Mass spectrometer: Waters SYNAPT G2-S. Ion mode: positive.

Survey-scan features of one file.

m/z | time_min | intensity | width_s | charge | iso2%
743.4827 | 13.00 | 1.1e3 | 41 | - | -
772.4984 | 13.00 | 1.1e3 | 25 | - | -
787.6216 | 13.06 | 1.1e3 | 25 | - | -
174.1276 | 13.06 | 7.8e2 | 33 | - | -
747.4744 | 13.20 | 1.8e3 | 44 | - | -
123.0917 | 13.20 | 1.3e3 | 66 | - | -
711.4380 | 13.20 | 1.1e3 | 37 | - | -
382.3143 | 13.20 | 8.4e2 | 41 | - | -
173.0784 | 13.34 | 2.2e3 | 107 | - | -
122.0962 | 13.34 | 1.4e3 | 54 | - | -
739.4642 | 13.40 | 2.4e3 | 17 | - | -
788.3701 | 13.40 | 2.1e3 | 41 | - | -
813.5085 | 13.40 | 1.9e3 | 26 | - | -
740.9581 | 13.40 | 1.9e3 | 41 | 2 | -
732.9563 | 13.40 | 1.9e3 | 29 | - | -
820.5119 | 13.40 | 1.8e3 | 46 | - | -
141.9350 | 13.55 | 2.0e3 | 16 | - | -
115.9793 | 13.61 | 1.6e3 | 20 | - | -
156.8899 | 13.69 | 2.2e3 | 24 | - | -
215.8890 | 13.69 | 1.2e3 | 20 | - | -
184.8848 | 13.75 | 2.9e3 | 20 | - | -
197.9149 | 13.75 | 1.3e3 | 16 | - | -
291.8613 | 13.75 | 1.2e3 | 41 | - | -
196.8857 | 13.75 | 1.1e3 | 20 | - | -
239.8897 | 13.75 | 7.6e2 | 25 | - | -
193.9290 | 13.75 | 4.8e2 | 53 | - | -
189.8644 | 13.75 | 4.0e2 | 20 | - | -
217.8597 | 13.83 | 1.5e3 | 41 | - | -
133.9279 | 13.83 | 1.5e3 | 20 | - | -
293.8542 | 13.83 | 6.9e2 | 13 | - | -
145.9299 | 13.83 | 6.5e2 | 36 | - | -
136.4621 | 13.83 | 5.7e2 | 41 | - | -
297.8743 | 13.83 | 3.0e2 | 25 | - | -
104.9574 | 13.88 | 5.2e2 | 16 | - | -
201.8638 | 13.88 | 4.9e2 | 36 | - | -
363.7856 | 13.88 | 4.5e2 | 25 | - | -
258.8857 | 13.96 | 1.8e3 | 41 | 1 | -
135.9923 | 13.96 | 1.7e3 | 45 | - | -
411.7568 | 13.96 | 1.3e3 | 16 | - | -
149.9561 | 13.96 | 5.7e2 | 28 | - | -
151.9445 | 13.96 | 5.0e2 | 28 | - | -
131.9701 | 13.96 | 4.5e2 | 23 | - | -
232.8664 | 13.96 | 4.4e2 | 56 | - | -
196.4101 | 13.96 | 3.7e2 | 25 | - | -
336.8618 | 13.96 | 3.7e2 | 16 | - | -
239.8582 | 13.96 | 2.9e2 | 33 | - | -
225.8576 | 13.96 | 2.9e2 | 33 | - | -
224.9109 | 13.96 | 2.3e2 | 32 | - | -
262.8566 | 14.02 | 2.7e3 | 45 | 1 | -
247.8913 | 14.02 | 1.3e3 | 36 | - | -
303.8837 | 14.02 | 9.6e2 | 48 | - | -
240.3909 | 14.02 | 8.1e2 | 20 | - | -
295.8349 | 14.02 | 7.6e2 | 36 | - | -
453.7833 | 14.02 | 6.7e2 | 56 | - | -
110.9606 | 14.02 | 5.6e2 | 56 | - | -
171.4203 | 14.02 | 4.7e2 | 33 | - | -
408.8474 | 14.02 | 4.6e2 | 33 | - | -
278.3404 | 14.02 | 4.3e2 | 48 | - | -
347.8169 | 14.02 | 4.2e2 | 40 | - | -
143.9689 | 14.02 | 3.6e2 | 28 | - | -
235.8732 | 14.02 | 3.5e2 | 43 | - | -
231.9592 | 14.02 | 3.1e2 | 36 | - | -
179.9366 | 14.02 | 3.1e2 | 48 | - | -
305.8674 | 14.02 | 2.5e2 | 43 | - | -
330.8233 | 14.02 | 2.3e2 | 53 | - | -
234.8619 | 14.08 | 1.9e3 | 48 | - | -
131.9505 | 14.08 | 1.8e3 | 51 | - | -
201.9554 | 14.08 | 8.0e2 | 65 | - | -
133.9117 | 14.08 | 7.9e2 | 72 | - | -
177.9012 | 14.08 | 7.6e2 | 72 | - | -
385.8354 | 14.08 | 7.3e2 | 32 | - | -
173.8693 | 14.08 | 7.3e2 | 36 | - | -
234.9428 | 14.08 | 6.6e2 | 40 | - | -
260.8621 | 14.08 | 4.7e2 | 36 | - | -
297.8355 | 14.08 | 4.5e2 | 23 | - | -
233.8771 | 14.08 | 4.0e2 | 31 | - | -
365.1082 | 14.08 | 4.0e2 | 33 | - | -
323.8311 | 14.08 | 3.9e2 | 28 | - | -
408.7877 | 14.08 | 3.9e2 | 45 | - | -
349.8852 | 14.08 | 2.9e2 | 32 | - | -
411.7545 | 14.16 | 1.6e3 | 40 | - | -
192.9311 | 14.16 | 9.5e2 | 60 | - | -
243.8959 | 14.16 | 5.8e2 | 56 | - | -
251.8979 | 14.16 | 5.7e2 | 40 | - | -
178.9083 | 14.16 | 5.6e2 | 44 | - | -
280.8662 | 14.16 | 5.6e2 | 32 | - | -
263.9040 | 14.16 | 4.1e2 | 40 | - | -
451.7889 | 14.16 | 2.2e2 | 40 | - | -
328.8347 | 14.16 | 1.8e2 | 33 | - | -
226.3937 | 14.21 | 6.4e2 | 25 | - | -
237.9419 | 14.21 | 5.2e2 | 36 | - | -
248.3574 | 14.21 | 4.2e2 | 40 | - | -
116.9272 | 14.21 | 4.0e2 | 48 | - | -
161.4539 | 14.21 | 3.3e2 | 36 | - | -
355.8037 | 14.21 | 3.1e2 | 40 | - | -
414.7436 | 14.21 | 2.4e2 | 31 | - | -
272.8774 | 14.21 | 2.2e2 | 40 | - | -
209.9424 | 14.29 | 1.3e3 | 43 | - | -
270.9132 | 14.29 | 8.1e2 | 32 | - | -
174.9374 | 14.29 | 4.5e2 | 44 | - | -
128.9711 | 14.29 | 4.3e2 | 56 | - | -
159.9564 | 14.35 | 9.5e2 | 56 | - | -
460.8113 | 14.35 | 5.2e2 | 32 | - | -
373.8117 | 14.35 | 3.9e2 | 61 | - | -
131.9654 | 14.35 | 3.5e2 | 44 | - | -
409.7608 | 14.43 | 3.2e2 | 36 | - | -
191.9177 | 14.43 | 1.9e2 | 36 | - | -
359.8278 | 14.43 | 1.8e2 | 20 | - | -
296.9053 | 14.49 | 6.3e2 | 28 | - | -
463.7167 | 14.49 | 3.3e2 | 40 | - | -
443.7264 | 14.62 | 2.9e2 | 36 | - | -
185.9306 | 14.62 | 2.5e2 | 28 | - | -
170.9282 | 14.62 | 1.5e2 | 23 | - | -
